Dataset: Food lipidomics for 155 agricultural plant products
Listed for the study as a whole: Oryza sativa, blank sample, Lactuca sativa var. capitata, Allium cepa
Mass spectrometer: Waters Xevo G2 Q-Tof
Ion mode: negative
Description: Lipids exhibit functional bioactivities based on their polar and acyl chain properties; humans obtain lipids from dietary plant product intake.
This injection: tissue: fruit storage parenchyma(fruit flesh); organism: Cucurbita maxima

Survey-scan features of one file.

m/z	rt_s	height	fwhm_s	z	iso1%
695.469	434	6.6e2	2	-	-
732.452	434	2.4e2	2	-	-
221.841	434	3.0e2	4	-	-
162.840	434	2.2e2	2	-	-
790.406	434	2.0e2	3	-	-
320.716	434	5.3e2	2	-	-
137.038	434	4.0e2	2	-	-
146.877	434	2.9e2	3	-	-
755.432	434	2.0e2	2	-	-
767.411	435	3.6e2	3	-	-
139.055	435	2.9e2	2	-	-
733.452	435	2.6e2	3	-	-
199.807	435	3.9e2	3	-	-
219.845	435	3.9e2	2	-	-
696.471	435	3.1e2	2	-	-
769.446	435	2.7e2	3	-	-
136.049	435	2.2e2	2	-	-
795.451	435	2.2e2	5	-	-
187.941	435	3.4e2	4	-	-
106.042	436	2.8e2	7	-	-
755.443	436	2.3e2	3	-	-
696.462	436	5.2e2	1	-	-
1448.962	436	2.3e2	2	-	-
697.478	437	4.6e2	3	-	-
754.432	437	2.4e2	2	-	-
142.884	437	4.2e2	7	-	-
320.711	437	2.9e2	2	-	-
162.842	437	2.0e2	2	-	-
199.803	437	5.1e2	4	-	-
137.036	437	2.4e2	1	-	-
187.939	438	3.1e2	2	-	-
673.478	438	2.8e2	1	-	-
789.414	438	2.7e2	2	-	-
123.057	438	2.1e2	3	-	-
167.878	439	3.2e2	2	-	-
320.716	439	3.1e2	2	-	-
113.001	439	1.8e2	1	-	-
221.845	439	4.2e2	1	-	-
322.717	439	2.7e2	2	-	-
698.487	439	1.9e2	2	-	-
791.411	439	2.4e2	2	1	55
754.428	440	4.0e2	2	-	-
769.426	440	3.5e2	4	-	-
790.413	441	2.1e2	2	-	-
694.455	441	4.0e2	1	-	-
134.036	441	1.9e2	3	-	-
697.482	441	5.9e2	6	-	-
729.412	441	2.7e2	3	-	-
120.059	441	2.3e2	3	-	-
144.881	441	6.5e2	3	-	-
776.403	442	3.0e2	2	-	-
110.033	442	3.2e2	2	-	-
201.808	442	1.9e2	2	-	-
694.442	443	4.1e2	3	-	-
324.716	443	3.3e2	2	-	-
124.055	443	2.0e2	2	-	-
733.449	443	1.8e2	2	-	-
737.433	443	4.3e2	2	-	-
768.419	443	2.5e2	1	-	-
755.441	443	2.4e2	2	-	-
752.719	443	1.9e2	2	-	-
195.813	444	6.0e2	4	-	-
673.472	444	2.3e2	3	-	-
187.943	444	2.8e2	2	-	-
219.846	444	2.4e2	2	-	-
789.396	444	5.8e2	2	-	-
727.408	444	3.7e2	3	-	-
699.503	444	3.0e2	3	-	-
941.750	445	2.1e2	1	-	-
136.051	445	2.0e2	2	-	-
322.719	445	5.2e2	3	-	-
732.451	445	2.8e2	1	-	-
698.485	445	3.3e2	1	-	-
142.883	445	2.2e2	1	-	-
150.065	445	3.2e2	1	-	-
768.412	445	2.2e2	2	-	-
694.455	446	6.1e2	2	-	-
695.471	446	4.4e2	3	-	-
160.840	446	2.4e2	2	-	-
144.884	446	5.6e2	3	-	-
791.399	446	5.0e2	1	-	-
221.848	446	2.1e2	3	-	-
187.942	447	2.5e2	2	-	-
199.807	447	6.5e2	4	-	-
130.040	447	3.6e2	3	-	-
257.826	447	6.4e2	2	-	-
732.440	447	4.4e2	3	-	-
162.841	447	2.1e2	1	-	-
124.053	448	4.1e2	1	-	-
219.846	448	3.9e2	2	-	-
134.034	448	2.4e2	1	-	-
698.480	448	2.1e2	2	-	-
135.044	448	3.1e2	2	-	-
110.049	448	2.2e2	1	-	-
767.416	449	4.8e2	3	-	-
148.052	449	2.1e2	3	-	-
732.452	449	3.0e2	2	-	-
755.442	449	2.3e2	2	-	-
221.843	450	2.6e2	1	-	-
219.843	450	4.4e2	2	-	-
